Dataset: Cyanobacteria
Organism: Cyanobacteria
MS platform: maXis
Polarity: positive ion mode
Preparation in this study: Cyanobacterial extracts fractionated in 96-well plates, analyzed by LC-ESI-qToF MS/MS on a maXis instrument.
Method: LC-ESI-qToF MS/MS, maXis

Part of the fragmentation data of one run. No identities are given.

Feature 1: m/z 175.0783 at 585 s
119.086|6; 121.066|3; 133.059|5; 135.094|4; 147.043|3; 147.082|3
156.992|3; 159.087|3; 173.078|3; 175.075|100

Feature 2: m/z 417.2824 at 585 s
145.988|4; 197.058|7; 211.072|6; 256.040|4; 279.145|4; 384.192|4
395.097|5; 401.249|5; 415.277|4; 417.278|100

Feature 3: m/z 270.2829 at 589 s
144.015|7; 155.145|7; 160.142|6; 174.084|7; 184.887|6; 187.832|7
195.139|8; 202.995|8; 241.842|6; 270.280|100

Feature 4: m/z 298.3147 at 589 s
149.128|5; 153.128|5; 184.814|8; 184.885|10; 233.867|4; 252.865|5
257.249|6; 258.279|5; 281.139|5; 298.311|100

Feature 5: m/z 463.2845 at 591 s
111.043|70; 188.081|71; 201.072|67; 244.081|74; 262.156|65; 327.202|74
336.921|81; 428.734|74; 461.278|100; 461.367|70

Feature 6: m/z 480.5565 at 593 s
254.050|3; 397.157|3; 400.243|4; 441.292|3; 446.279|3; 477.300|3
478.306|3; 478.540|3; 478.744|3; 480.551|100

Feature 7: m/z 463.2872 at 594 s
175.157|27; 217.124|25; 245.230|31; 260.916|27; 275.164|32; 393.207|26
402.713|30; 456.334|29; 461.283|25; 463.290|100

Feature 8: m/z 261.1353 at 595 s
117.962|6; 158.081|8; 186.023|7; 201.161|7; 213.923|7; 241.155|6
258.271|6; 259.119|6; 259.282|11; 261.131|100

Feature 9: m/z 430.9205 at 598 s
158.964|9; 217.118|7; 226.951|100; 227.954|10; 311.289|8; 384.808|8
408.851|8; 428.240|7; 429.322|9; 429.403|8

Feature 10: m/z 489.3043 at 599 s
216.923|7; 226.957|7; 291.141|6; 429.280|11; 486.281|6; 487.323|11
487.372|9; 487.417|8; 487.496|9; 489.298|100

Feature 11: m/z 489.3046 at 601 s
123.123|5; 216.919|6; 319.130|6; 429.280|14; 485.801|9; 487.287|7
487.332|13; 487.364|11; 487.512|10; 489.299|100

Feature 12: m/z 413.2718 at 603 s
151.075|10; 214.989|6; 243.134|6; 301.143|10; 343.138|6; 366.971|6
371.164|6; 410.472|17; 411.341|8; 413.266|100

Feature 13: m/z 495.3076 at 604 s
158.966|49; 159.124|60; 226.950|100; 357.178|54; 362.928|58; 474.292|56
492.512|53; 492.804|51; 493.220|61; 493.561|89

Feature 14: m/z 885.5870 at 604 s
413.266|29; 414.272|14; 494.569|7; 495.301|100; 496.303|26; 497.308|6
559.225|7; 591.257|12; 609.273|9; 883.572|8

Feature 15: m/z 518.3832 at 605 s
249.065|26; 305.132|67; 361.193|56; 362.196|36; 417.257|42; 451.372|32
452.383|27; 473.319|100; 474.318|100; 518.377|26

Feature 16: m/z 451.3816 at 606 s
189.111|7; 258.998|7; 307.154|8; 381.296|7; 412.806|8; 413.266|96
414.113|8; 414.263|9; 449.201|11; 451.377|100

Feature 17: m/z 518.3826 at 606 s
226.950|32; 305.134|43; 361.190|35; 362.195|34; 417.263|33; 451.378|51
473.320|87; 474.324|47; 516.506|29; 518.377|100

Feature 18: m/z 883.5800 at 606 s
226.952|24; 451.373|52; 495.300|37; 531.239|24; 548.254|34; 549.246|41
559.238|33; 591.259|100; 609.265|77; 883.574|53

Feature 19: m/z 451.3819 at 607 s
134.108|3; 199.123|3; 206.993|3; 298.089|3; 413.265|12; 414.261|3
449.193|4; 449.285|4; 449.315|4; 451.377|100

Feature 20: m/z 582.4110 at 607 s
226.951|57; 301.218|49; 323.190|42; 338.311|100; 536.578|59; 553.378|39
562.550|85; 575.654|45; 580.363|45; 580.566|96

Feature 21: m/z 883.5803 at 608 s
211.071|18; 465.268|18; 503.233|24; 531.236|73; 549.256|41; 591.260|100
592.263|39; 609.266|61; 610.263|34; 869.543|20

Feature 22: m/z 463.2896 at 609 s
90.973|30; 158.963|62; 165.091|34; 226.948|50; 295.128|32; 409.726|36
430.913|33; 432.265|31; 461.160|32; 463.294|100

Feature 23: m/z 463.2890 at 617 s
120.942|54; 179.072|40; 213.969|39; 226.946|92; 232.120|38; 393.219|43
427.861|43; 430.776|38; 461.762|47; 463.284|100

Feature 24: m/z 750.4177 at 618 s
226.951|4; 321.860|3; 653.332|4; 693.346|10; 709.380|100; 710.385|50
711.380|46; 712.383|25; 713.388|6; 748.859|4

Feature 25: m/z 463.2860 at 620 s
127.146|31; 165.097|34; 226.953|78; 231.948|32; 393.215|36; 395.228|32
424.242|32; 435.220|35; 461.285|43; 463.282|100

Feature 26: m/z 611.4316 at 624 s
226.953|70; 283.265|50; 332.816|50; 367.180|51; 478.883|51; 533.989|56
578.339|54; 600.434|100; 609.403|57; 609.475|53

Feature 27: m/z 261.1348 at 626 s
190.985|8; 224.202|6; 248.134|5; 259.077|6; 259.112|13; 259.158|7
259.221|6; 259.285|5; 261.132|100

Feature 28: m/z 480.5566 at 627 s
166.092|1; 177.080|1; 369.235|1; 411.137|1; 436.159|1; 439.293|1
441.304|3; 477.274|1; 478.809|1; 480.551|100

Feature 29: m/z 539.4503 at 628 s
107.084|8; 129.989|12; 158.961|20; 185.890|8; 268.849|8; 284.293|15
441.303|8; 536.577|50; 537.585|14; 539.444|100

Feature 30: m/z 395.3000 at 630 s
123.118|14; 137.058|20; 149.131|15; 189.090|19; 203.106|22; 243.143|15
313.211|17; 393.209|100; 393.294|16; 395.294|36

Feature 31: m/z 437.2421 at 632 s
226.952|42; 239.147|41; 252.867|29; 320.869|100; 346.802|37; 359.284|33
371.170|33; 386.802|37; 434.386|33; 435.220|40

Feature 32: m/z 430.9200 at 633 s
158.965|12; 159.971|4; 195.125|4; 226.952|100; 227.956|11; 294.939|5
320.866|6; 428.236|7; 429.178|12; 429.324|9

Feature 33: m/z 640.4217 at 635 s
90.979|35; 94.068|33; 111.118|34; 175.147|35; 226.952|47; 442.286|38
443.794|33; 637.512|35; 638.333|33; 640.418|100

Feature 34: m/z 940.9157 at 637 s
90.982|7; 226.950|17; 239.082|8; 401.212|7; 482.308|7; 507.463|9
522.596|100; 523.603|45; 635.177|7; 833.761|7

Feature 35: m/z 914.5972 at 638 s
226.951|21; 341.137|21; 371.160|18; 409.199|30; 478.261|15; 494.565|100
495.572|25; 910.544|15; 911.598|15; 914.591|43

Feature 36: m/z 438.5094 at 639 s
167.028|3; 242.284|4; 264.760|3; 284.292|3; 285.811|3; 315.156|4
378.797|3; 396.980|3; 436.880|4; 438.505|100

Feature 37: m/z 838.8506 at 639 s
226.952|100; 226.989|12; 362.922|13; 430.914|33; 441.167|10; 566.886|21
634.866|11; 702.860|22; 771.490|13; 835.589|11

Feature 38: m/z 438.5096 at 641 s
183.032|3; 214.256|6; 217.154|3; 303.106|3; 323.840|3; 337.158|4
371.154|7; 379.920|3; 422.354|3; 438.503|100

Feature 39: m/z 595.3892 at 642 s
184.887|24; 226.947|15; 322.863|15; 388.857|13; 458.947|16; 461.243|12
592.473|17; 592.631|14; 593.514|16; 595.381|100

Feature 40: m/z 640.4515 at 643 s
99.077|32; 173.155|36; 235.128|37; 272.193|37; 283.157|34; 299.206|35
430.917|33; 569.308|100; 575.484|37; 638.426|39

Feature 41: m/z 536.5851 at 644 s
226.953|12; 263.060|11; 284.298|9; 318.790|11; 441.297|12; 453.774|11
498.406|10; 515.433|8; 533.362|11; 536.580|100

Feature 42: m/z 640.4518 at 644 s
111.077|76; 226.954|100; 241.134|73; 272.192|88; 288.932|80; 311.294|85
359.274|79; 449.200|73; 461.042|82; 569.322|100

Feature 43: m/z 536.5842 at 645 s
226.950|12; 256.258|7; 265.966|10; 318.789|8; 441.298|11; 453.788|10
455.770|8; 521.547|6; 534.591|8; 536.579|100

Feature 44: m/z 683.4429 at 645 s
173.007|12; 325.144|12; 375.193|12; 444.870|12; 476.068|13; 614.335|15
617.518|51; 618.523|15; 665.542|12; 683.438|100

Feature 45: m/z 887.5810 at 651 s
226.952|32; 531.241|29; 549.253|28; 559.230|25; 560.236|30; 591.257|100
592.262|21; 593.261|30; 609.269|59; 610.268|19

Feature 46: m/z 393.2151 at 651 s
145.104|62; 158.961|100; 177.085|59; 178.986|56; 226.950|56; 228.965|65
321.869|56; 349.277|70; 351.997|62; 360.211|90

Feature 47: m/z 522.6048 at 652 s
252.880|1; 270.315|1; 271.315|1; 320.860|2; 442.298|1; 455.313|2
456.827|1; 519.907|1; 520.578|1; 522.598|100

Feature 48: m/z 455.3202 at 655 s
136.988|5; 184.886|6; 315.152|5; 320.862|6; 326.810|5; 385.184|5
413.324|9; 452.317|5; 453.330|9; 455.315|100

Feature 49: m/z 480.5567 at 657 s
136.125|5; 261.231|3; 345.912|4; 412.166|4; 413.259|4; 441.299|9
442.298|4; 478.514|4; 478.814|4; 480.550|100

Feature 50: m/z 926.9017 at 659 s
120.990|7; 226.951|21; 231.109|7; 358.322|7; 394.816|7; 494.565|100
495.569|34; 496.568|15; 719.852|9; 924.613|10

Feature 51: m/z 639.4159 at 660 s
151.844|12; 157.105|10; 243.184|11; 284.168|10; 409.272|12; 467.259|10
554.368|10; 619.113|10; 620.683|13; 639.415|100

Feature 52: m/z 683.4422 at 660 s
158.972|8; 162.103|9; 226.959|9; 236.909|8; 617.516|14; 619.521|17
679.492|11; 681.506|11; 681.584|13; 683.434|100

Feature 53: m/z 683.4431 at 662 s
158.965|11; 226.949|17; 253.167|10; 294.939|10; 296.330|10; 613.347|13
617.509|15; 618.525|14; 681.631|11; 683.437|100

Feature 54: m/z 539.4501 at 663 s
197.973|9; 265.962|15; 285.292|11; 336.926|9; 364.079|8; 441.293|9
536.576|92; 536.656|11; 537.577|38; 539.442|100

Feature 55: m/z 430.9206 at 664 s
90.979|4; 158.963|13; 165.092|6; 226.952|100; 227.953|8; 294.944|5
415.254|5; 429.215|4; 429.321|11; 429.370|12

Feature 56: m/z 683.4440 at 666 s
162.938|9; 264.287|9; 430.917|9; 537.931|10; 582.581|9; 613.341|16
619.537|19; 679.948|9; 681.432|26; 683.438|100

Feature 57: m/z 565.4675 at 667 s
158.962|9; 226.952|43; 294.936|8; 311.236|13; 362.926|22; 429.375|7
430.913|26; 563.359|9; 563.406|7; 565.461|100

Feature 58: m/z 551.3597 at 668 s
221.970|11; 333.111|11; 428.199|11; 442.216|12; 481.265|26; 482.256|15
497.280|100; 498.286|17; 549.357|18; 551.357|41

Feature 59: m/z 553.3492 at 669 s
441.213|8; 442.217|5; 444.935|3; 497.278|100; 498.283|27; 499.284|6
550.625|5; 551.349|16; 551.635|5; 553.347|4

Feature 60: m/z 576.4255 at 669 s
251.047|31; 307.111|36; 308.110|18; 363.171|65; 364.173|27; 419.234|33
475.296|100; 476.295|18; 520.353|65; 521.358|59

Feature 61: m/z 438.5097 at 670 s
173.021|1; 208.927|1; 265.972|1; 306.905|1; 347.680|1; 371.165|2
371.206|1; 406.220|1; 436.332|3; 438.503|100

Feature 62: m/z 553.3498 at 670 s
226.946|8; 441.220|13; 497.280|100; 498.282|53; 499.282|8; 513.383|10
550.622|19; 551.353|51; 551.431|9; 551.628|9

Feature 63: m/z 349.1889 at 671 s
158.958|5; 279.167|6; 289.144|7; 291.987|5; 329.167|6; 346.279|6
347.132|11; 347.174|9; 347.246|6; 349.185|100

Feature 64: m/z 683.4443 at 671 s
123.100|64; 158.969|50; 184.890|48; 246.159|63; 271.118|50; 320.860|55
379.947|69; 613.344|59; 619.528|100; 620.413|54

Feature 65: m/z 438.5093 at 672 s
164.917|3; 185.888|2; 186.221|2; 187.225|2; 230.945|2; 242.287|3
371.163|3; 415.981|2; 436.330|7; 438.503|100

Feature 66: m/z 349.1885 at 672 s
145.961|6; 263.214|6; 283.017|7; 289.215|8; 307.275|7; 330.833|8
343.920|9; 347.181|5; 349.184|100

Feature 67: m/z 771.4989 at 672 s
109.080|30; 158.964|56; 226.950|100; 265.965|32; 362.922|34; 430.914|40
498.904|36; 566.886|44; 704.501|29; 767.542|30

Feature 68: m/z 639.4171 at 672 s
157.085|8; 158.961|8; 226.953|8; 227.958|9; 298.993|8; 423.365|9
556.937|8; 569.460|8; 636.639|8; 639.411|100

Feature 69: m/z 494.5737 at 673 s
226.951|100; 242.282|93; 270.312|81

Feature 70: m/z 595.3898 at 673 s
184.889|76; 226.950|53; 252.872|77; 254.285|75; 525.290|85; 547.260|85
550.601|71; 592.639|95; 593.362|100; 593.377|73

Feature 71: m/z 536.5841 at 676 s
226.951|6; 265.964|6; 282.314|4; 284.295|3; 454.788|3; 469.333|4
495.534|4; 520.576|5; 534.562|4; 536.579|100

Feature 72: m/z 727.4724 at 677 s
226.945|10; 228.153|8; 524.827|10; 525.842|10; 612.409|10; 657.374|9
685.434|10; 686.447|19; 723.525|9; 727.466|100

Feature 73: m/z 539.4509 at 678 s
265.965|9; 451.355|11; 452.358|6; 453.367|16; 454.375|5; 494.531|14
536.576|73; 537.291|6; 537.581|47; 539.445|100

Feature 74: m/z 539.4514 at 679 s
235.159|10; 265.960|17; 283.202|19; 284.296|13; 453.373|15; 454.370|10
494.528|17; 502.495|24; 536.573|100; 537.577|58

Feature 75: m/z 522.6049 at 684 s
226.947|1; 243.951|1; 270.317|1; 271.317|1; 388.850|1; 480.515|7
481.522|2; 519.326|1; 520.579|2; 522.599|100

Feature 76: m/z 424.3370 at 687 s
129.994|10; 140.151|9; 184.893|10; 307.111|8; 368.341|8; 385.180|9
404.285|8; 421.745|8; 422.088|8; 424.332|100

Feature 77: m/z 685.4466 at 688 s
63.955|5; 125.094|5; 226.950|8; 243.175|10; 280.972|5; 301.214|5
682.429|5; 682.584|7; 683.433|100; 683.618|5

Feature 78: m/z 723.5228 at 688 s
123.972|34; 160.052|38; 226.964|44; 441.254|75; 467.273|100; 524.749|39
638.001|38; 685.435|84; 719.796|38; 721.488|50

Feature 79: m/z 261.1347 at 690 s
80.898|4; 168.924|4; 213.893|4; 243.892|5; 258.280|4; 259.087|9
259.116|3; 259.215|3; 261.132|100

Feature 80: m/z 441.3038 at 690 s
147.125|8; 158.963|8; 226.960|11; 232.105|8; 372.174|8; 438.236|12
438.502|52; 439.235|10; 439.506|54; 441.300|100

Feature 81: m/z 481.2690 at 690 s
212.092|8; 230.250|10; 256.259|8; 301.221|8; 417.155|9; 432.372|10
434.344|10; 441.296|26; 467.344|9; 481.263|100

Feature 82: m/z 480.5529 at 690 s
187.058|12; 240.269|13; 284.180|15; 294.868|12; 344.991|13; 432.358|17
441.302|41; 442.291|12; 478.302|16; 480.552|100

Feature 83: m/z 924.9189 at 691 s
494.566|100; 495.572|38; 496.576|9; 650.852|7; 723.524|16; 724.512|7
791.495|6; 859.517|6; 921.585|5; 922.021|14

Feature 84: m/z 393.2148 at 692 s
158.961|11; 177.126|7; 188.980|6; 251.131|5; 254.985|9; 262.863|7
277.149|7; 350.981|5; 351.835|6; 393.212|100

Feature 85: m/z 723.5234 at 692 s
327.230|24; 441.263|27; 442.265|21; 467.277|39; 468.273|20; 469.283|15
685.437|23; 721.491|26; 721.541|19; 723.518|100

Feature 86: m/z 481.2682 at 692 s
228.241|6; 256.268|6; 256.292|6; 265.968|7; 281.901|6; 293.183|6
413.255|9; 441.299|14; 479.272|8; 481.262|100

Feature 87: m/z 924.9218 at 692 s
226.951|7; 326.883|5; 362.928|5; 470.340|5; 494.566|100; 495.569|42
496.575|12; 723.524|10; 724.521|5; 922.014|12

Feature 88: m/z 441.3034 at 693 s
181.121|9; 212.250|9; 226.952|12; 391.322|9; 438.241|12; 438.505|29
439.244|9; 439.280|15; 439.508|44; 441.298|100

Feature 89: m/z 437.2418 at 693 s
104.998|7; 129.991|8; 214.258|11; 252.879|7; 315.109|7; 320.867|10
371.167|13; 381.223|6; 434.295|6; 437.238|100

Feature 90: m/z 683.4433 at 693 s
150.161|10; 158.972|12; 315.183|12; 324.265|11; 431.270|10; 613.353|16
617.515|17; 618.516|13; 637.064|10; 683.441|100

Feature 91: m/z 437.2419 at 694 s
149.031|11; 173.025|9; 184.886|11; 214.261|7; 226.950|7; 369.829|8
372.168|8; 434.283|12; 435.234|7; 437.238|100

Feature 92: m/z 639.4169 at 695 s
129.988|9; 229.123|8; 265.959|15; 521.582|11; 538.374|9; 569.321|9
611.549|9; 636.531|10; 637.377|9; 639.409|100

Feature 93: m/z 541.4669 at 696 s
226.965|7; 284.215|6; 494.535|9; 494.563|12; 495.526|8; 507.340|7
537.603|6; 538.585|13; 539.313|8; 541.459|100

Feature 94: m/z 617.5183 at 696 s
457.309|31; 572.979|26; 575.579|25; 601.715|28; 613.349|28; 614.331|100
614.582|26; 615.275|26; 615.483|34; 615.578|28

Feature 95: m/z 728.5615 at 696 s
349.182|32; 388.854|35; 417.258|43; 445.285|29; 468.283|28; 685.438|31
724.523|29; 725.517|36; 726.555|34; 728.551|100

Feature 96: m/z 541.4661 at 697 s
226.945|2; 257.102|2; 265.962|2; 271.076|2; 336.928|2; 494.528|4
538.590|9; 539.313|2; 539.598|3; 541.460|100

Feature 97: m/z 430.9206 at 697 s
149.097|12; 158.963|38; 165.094|24; 173.133|12; 203.106|9; 226.951|100
362.922|8; 375.199|13; 429.315|15; 429.368|30

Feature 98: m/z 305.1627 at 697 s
129.985|5; 148.100|5; 235.135|5; 243.839|6; 262.317|6; 287.171|5
303.112|16; 303.140|9; 303.245|5; 305.159|100

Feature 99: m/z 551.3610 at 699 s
121.100|11; 287.158|11; 316.049|11; 465.513|10; 481.263|27; 485.055|11
520.592|14; 548.572|11; 549.577|12; 551.353|100

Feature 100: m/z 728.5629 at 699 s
139.074|47; 226.953|43; 362.932|37; 473.318|36; 685.446|100; 686.437|43
724.521|87; 725.516|41; 725.589|33; 726.520|39
